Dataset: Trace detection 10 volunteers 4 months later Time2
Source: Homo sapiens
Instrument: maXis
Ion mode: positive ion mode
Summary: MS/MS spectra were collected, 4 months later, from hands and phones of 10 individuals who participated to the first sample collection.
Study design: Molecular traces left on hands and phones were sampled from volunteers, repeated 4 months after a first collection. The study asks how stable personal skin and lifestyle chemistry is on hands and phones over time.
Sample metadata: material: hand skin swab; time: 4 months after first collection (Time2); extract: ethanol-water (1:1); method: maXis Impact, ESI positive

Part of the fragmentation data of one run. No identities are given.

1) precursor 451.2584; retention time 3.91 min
strong (>30%): 251.1587 449.2485 451.2647
medium (5-30%): 95.0872 152.9073 201.1084 217.0280 228.1291 245.1411 261.1359 297.1035 429.2559 431.2312 432.2606

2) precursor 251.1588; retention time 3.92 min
strong (>30%): 251.1622
medium (5-30%): 97.9892 169.1216 212.0811 244.0690
weak (<5%): 109.0249 111.0772 137.0935 138.1091 138.9993 157.0825 187.0943 199.0844 227.1295

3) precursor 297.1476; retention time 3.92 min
strong (>30%): 99.0765 129.0609 151.1097 154.0367 161.0055 193.0926 195.1084 238.0941 253.1091 257.2461 265.1221 278.1169 279.1393 284.1368

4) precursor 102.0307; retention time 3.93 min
strong (>30%): 79.0167 88.0223 97.0282
medium (5-30%): 78.9946 79.0512 79.0920 80.0239 84.9638 91.0266 97.0890 100.0353

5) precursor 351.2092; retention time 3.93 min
strong (>30%): 95.0640 112.0906 157.0126 173.0333 185.1313 186.9256 245.0818 275.1378 296.1696 303.1892 304.1777 321.1313 333.1994 349.1985

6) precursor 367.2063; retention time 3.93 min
strong (>30%): 351.1318 365.1911 367.2098
medium (5-30%): 133.0963 250.0880 259.1417 265.0800 291.1497 311.1946 319.0981 326.0468 351.2433 365.1332 365.2224

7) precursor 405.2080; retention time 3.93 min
strong (>30%): 125.0543 157.0816 167.0720 199.0957 213.1125 216.1173 217.1097 227.1286 231.1272 260.0588 369.1930 387.1992 388.1973 403.1739

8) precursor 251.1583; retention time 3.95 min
strong (>30%): 98.9748 116.0056 147.1183 162.9661 169.1186 172.0686 177.0806 179.0672 200.0742 213.0416 215.1399 232.1056 234.1849 240.1331

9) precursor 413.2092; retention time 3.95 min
strong (>30%): 413.2147
medium (5-30%): 203.1232 205.1222 212.0754 213.0481 245.1298 251.1624 276.0530 292.1263 297.2271 371.1149 383.1385 404.2117 406.6722

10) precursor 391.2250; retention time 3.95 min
strong (>30%): 157.0887 203.1304 217.1426 231.1210 232.1279 245.1423 271.1926 272.1845 293.2056 301.7009 359.2113 373.2203 374.2364 375.2595

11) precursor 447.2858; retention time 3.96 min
strong (>30%): 447.2921
medium (5-30%): 84.9583 108.0152 117.0863 123.0460 131.0743 137.0586 190.1146 227.1246 238.1081 335.6945 405.1846 428.2317 432.2333

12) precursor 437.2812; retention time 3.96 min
strong (>30%): 435.2339 435.2694 437.2859
medium (5-30%): 118.0488 133.0756 159.0995 162.0704 171.1053 187.0699 233.0769 289.0593 291.1645 337.1693 435.3975

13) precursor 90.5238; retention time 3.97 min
strong (>30%): 79.0158 87.9960 88.0232
medium (5-30%): 88.8863

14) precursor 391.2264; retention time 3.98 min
strong (>30%): 217.1435 373.2199
medium (5-30%): 97.0948 107.0863 126.0994 157.0841 171.1006 245.1354 262.1216 311.0962 342.0544 355.2133 374.2235 389.1839

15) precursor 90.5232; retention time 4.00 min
strong (>30%): 79.0170 88.0213
medium (5-30%): 76.9332 90.5234

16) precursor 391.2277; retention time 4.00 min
strong (>30%): 217.1439 245.1371 373.2213 375.2408 389.1938
medium (5-30%): 120.0857 125.0976 157.0860 201.1621 203.1289 263.1479 355.2131 374.2247 389.2353

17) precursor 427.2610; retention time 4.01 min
strong (>30%): 86.0643 118.0854 131.0058 175.1354 233.1720 236.0730 333.2773 348.0953 393.0102 395.1207 395.1476 409.1359 425.2245 425.2508

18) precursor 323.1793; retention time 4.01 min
strong (>30%): 323.1804
medium (5-30%): 146.9734 163.1464 179.1064 205.1249 207.0305 236.1220 261.1124 277.1461 287.1403 290.8349 303.1474 307.1826 312.1465

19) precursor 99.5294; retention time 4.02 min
strong (>30%): 79.0163 88.0177 89.0044

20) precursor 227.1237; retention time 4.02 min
strong (>30%): 227.1237
medium (5-30%): 83.0483 110.0642 127.1191 143.9608 152.0618 167.1464 178.0722 182.0756 186.9553 203.0974 206.1151 209.1521 217.0836

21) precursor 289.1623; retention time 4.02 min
strong (>30%): 93.0872 97.1006 101.0560 125.0965 127.1169 143.1043 207.0705 217.1438 241.1238 244.0718 270.1167 272.1644 273.1679 289.1641

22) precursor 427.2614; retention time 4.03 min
strong (>30%): 425.2421 427.2658
medium (5-30%): 85.0242 105.0345 158.1067 172.0814 204.1567 211.1344 267.1568 271.0787 338.8300 345.1419 411.2963 425.2284

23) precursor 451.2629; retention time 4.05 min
strong (>30%): 449.2528 451.2678
medium (5-30%): 99.0460 187.0860 261.1074 267.1413 278.1133 309.1627 335.1840 375.9687 415.1519 417.2307 432.2671 446.9258

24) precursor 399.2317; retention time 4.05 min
strong (>30%): 173.9742 211.0958 215.0271 225.0792 229.1613 239.0977 253.0708 309.1367 313.1423 381.2586 397.1805 397.2366 397.3144 399.2307

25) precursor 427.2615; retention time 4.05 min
strong (>30%): 105.0284 127.0788 133.1042 207.1003 221.1107 246.1751 249.1349 256.1098 343.1962 360.6570 411.1470 425.2064 425.2415 427.2649

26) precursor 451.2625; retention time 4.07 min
strong (>30%): 335.1783 449.2520 451.2667
medium (5-30%): 97.0672 251.1207 309.1296 309.1678 321.1272 375.1799 393.2242 408.3187 415.2409 431.2640 433.2627

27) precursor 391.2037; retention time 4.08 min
strong (>30%): 391.2071
medium (5-30%): 127.0361 137.0956 172.0657 184.0737 208.0338 209.0800 227.1259 272.0822 373.2287 383.1416 389.1547 389.1942 389.2294

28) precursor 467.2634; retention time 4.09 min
strong (>30%): 89.0570 103.0349 139.0443 142.1018 166.0891 177.1041 220.1144 225.1060 227.1441 251.1213 345.2084 449.2646 465.2444 465.2726

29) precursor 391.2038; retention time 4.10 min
strong (>30%): 191.0732 208.1946 261.1328 303.1125 339.2476 391.2050
medium (5-30%): 119.0497 161.0532 181.0485 189.0729 229.0769 340.1317 389.1703 389.2037

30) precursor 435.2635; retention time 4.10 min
strong (>30%): 435.2685
medium (5-30%): 89.0570 196.0824 197.0450 199.1262 203.1541 210.1049 319.1523 353.6834 366.1162 389.1606 409.7396 433.2173 433.2528

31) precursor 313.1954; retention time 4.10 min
strong (>30%): 313.1989
medium (5-30%): 105.0324 107.0800 123.0811 149.0607 149.0970 179.1095 193.1255 212.2022 212.2344 272.0790 285.0932 311.1381 311.1798

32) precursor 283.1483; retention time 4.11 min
strong (>30%): 102.0635 121.0998 157.0698 160.9876 193.1311 207.1398 217.9672 219.0941 221.1554 231.1400 236.0913 237.0372 257.1173 261.1284

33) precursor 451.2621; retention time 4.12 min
strong (>30%): 449.2477 451.2676
medium (5-30%): 97.1006 145.1094 199.0000 223.0445 229.1915 251.1247 305.0840 333.2008 335.1863 337.1965 413.3048 416.2475

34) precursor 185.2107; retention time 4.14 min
strong (>30%): 185.2123
medium (5-30%): 143.9617 146.0509 163.1186
weak (<5%): 89.0158 109.0810 115.0323 124.0460 125.9819 126.9825 137.0470 155.0536 161.9691 164.0655

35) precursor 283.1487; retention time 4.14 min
strong (>30%): 221.1459 239.1301 267.1612 267.1937 283.1522
medium (5-30%): 97.0635 137.0586 171.1040 184.1821 208.0888 210.0802 268.1185 275.1444 275.1939

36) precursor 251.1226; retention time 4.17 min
strong (>30%): 97.9893 106.0365 151.1285 159.0794 166.0343 179.0917 181.0542 199.0592 209.0430 211.0246 227.0562 229.0910 238.0955 242.1328

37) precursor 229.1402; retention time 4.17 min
strong (>30%): 83.0866 121.1051 123.1123 130.0532 147.1154 152.0646 155.0562 158.0669 165.1279 184.1420 211.1407 213.0417 213.1230 222.0977

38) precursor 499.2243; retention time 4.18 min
strong (>30%): 261.1102
medium (5-30%): 89.0567 163.0879 177.1175 262.1114 444.1826 474.9617 490.5373 493.6720 497.2464 497.3067
weak (<5%): 188.0973 193.0897 288.0955

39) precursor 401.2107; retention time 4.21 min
strong (>30%): 77.0379 126.1002 155.1071 170.0925 199.1263 202.0663 209.1239 229.1462 253.1593 285.1762 308.1087 363.1367 383.1651 393.2032

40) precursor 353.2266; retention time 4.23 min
strong (>30%): 353.2272
medium (5-30%): 95.0813 135.1155 143.1023 196.0766 209.0741 249.0404 255.0595 257.1298 307.2810 315.1279 337.1538 343.1626 351.2141

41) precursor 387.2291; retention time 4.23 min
strong (>30%): 149.0944 160.9925 171.0936 185.2094 201.1674 220.1969 220.7821 227.0551 259.1250 277.2043 309.2203 321.1662 349.1613 367.1792

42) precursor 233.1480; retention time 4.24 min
strong (>30%): 109.1015 126.9934 187.1456 191.0373 192.0289 192.0675 197.0952 200.1049 201.0574 209.0540 211.1021 215.1173 225.1476 233.1491

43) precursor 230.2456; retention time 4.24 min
strong (>30%): 230.2475
medium (5-30%): 81.0687 111.0434 117.0752 163.0648 173.1272 173.9977 176.9795 179.0854 195.0385 211.1335 213.1980 221.2229 222.0793

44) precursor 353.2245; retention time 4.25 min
strong (>30%): 353.2269
medium (5-30%): 147.1180 151.0669 209.0453 254.1037 259.1158 268.1927 285.0627 287.1196 291.1569 297.1391 324.1549 335.2075 351.2164

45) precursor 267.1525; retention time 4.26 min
strong (>30%): 132.9949 163.0368 167.0767 174.0633 180.1069 183.0677 189.1275 206.0548 220.1379 225.1655 231.1417 232.0534 249.1440 255.0563

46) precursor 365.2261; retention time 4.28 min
strong (>30%): 365.2297
medium (5-30%): 98.9745 167.0998 189.0891 233.0944 243.1737 307.1030 309.1642 315.0854 319.6556 333.2693 363.1680 363.2146 363.2513

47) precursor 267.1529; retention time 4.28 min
strong (>30%): 161.1313 163.0718 227.1618 267.1548
medium (5-30%): 97.1064 121.0646 155.0507 171.1009 176.0566 214.0881 228.0566 236.0726 249.1405 250.1376

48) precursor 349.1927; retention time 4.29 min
strong (>30%): 101.0625 109.0682 135.1172 167.1055 227.1303 258.0880 303.1190 313.1488 315.2055 316.1284 319.1967 342.1346 347.1792 349.1943

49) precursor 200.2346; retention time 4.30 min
strong (>30%): 200.2372
medium (5-30%): 91.0609 95.0813 107.0799 138.9755 153.0844 158.0890 160.0771 164.9100 176.0224 182.9870 184.1438 189.0755 190.0017

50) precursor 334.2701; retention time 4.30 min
strong (>30%): 334.2713
medium (5-30%): 113.0638 126.0956 139.0483 159.0815 167.0682 203.1341 207.1104 242.2160 246.7279 271.0836 275.1074 315.1818 316.1144

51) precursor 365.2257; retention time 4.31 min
strong (>30%): 119.0822 156.1083 167.0700 167.0870 249.0718 250.0685 259.1283 271.1243 272.1116 281.0481 301.2268 355.1392 356.1465 363.1611

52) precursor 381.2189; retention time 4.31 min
strong (>30%): 107.0820 111.0833 195.0997 198.0743 199.0727 223.0710 238.1229 265.1044 293.1402 329.0934 343.1347 361.2404 379.2078 379.2422

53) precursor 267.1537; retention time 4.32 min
strong (>30%): 267.1562
medium (5-30%): 81.0671 101.0608 111.1129 129.0089 151.0569 171.0441 200.0685 207.1309 233.1042 236.1252 246.0942 249.1383 255.1396

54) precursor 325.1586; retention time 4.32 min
strong (>30%): 325.1628
medium (5-30%): 107.0143 143.1288 154.0565 167.1106 168.1361 171.1899 229.1225 239.1349 265.1532 285.2741 303.1441 308.2279 309.6797

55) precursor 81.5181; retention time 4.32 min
strong (>30%): 79.0168 79.0619 79.5155
medium (5-30%): 79.1521

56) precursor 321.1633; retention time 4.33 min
strong (>30%): 99.0798 100.9987 109.0654 119.0825 125.0610 149.0510 193.1175 207.0736 217.0487 246.1317 265.1221 282.0873 299.1275 304.1950

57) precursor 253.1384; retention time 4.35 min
strong (>30%): 253.1410
medium (5-30%): 94.0634 99.0793 109.0934 143.9944 147.0869 157.1124 163.0880 170.1031 211.0476 213.1258 214.0973 229.0110 235.1462

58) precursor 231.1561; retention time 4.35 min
strong (>30%): 93.0681 110.0225 111.0427 123.0747 135.1176 139.1119 167.1435 175.0550 187.0589 195.1334 197.1431 198.0691 201.0888 213.1439

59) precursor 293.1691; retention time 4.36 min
strong (>30%): 123.0570 155.0858 185.0933 192.0706 205.1606 208.0858 237.1998 239.1410 243.0471 261.1447 275.1179 276.2050 281.1588 293.1732

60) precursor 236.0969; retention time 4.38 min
strong (>30%): 97.0986 153.0253 153.0500 171.0099 175.1153 178.7793 202.1030 208.0826 217.1382 219.1498 226.1074 227.0576 227.1260 236.0975
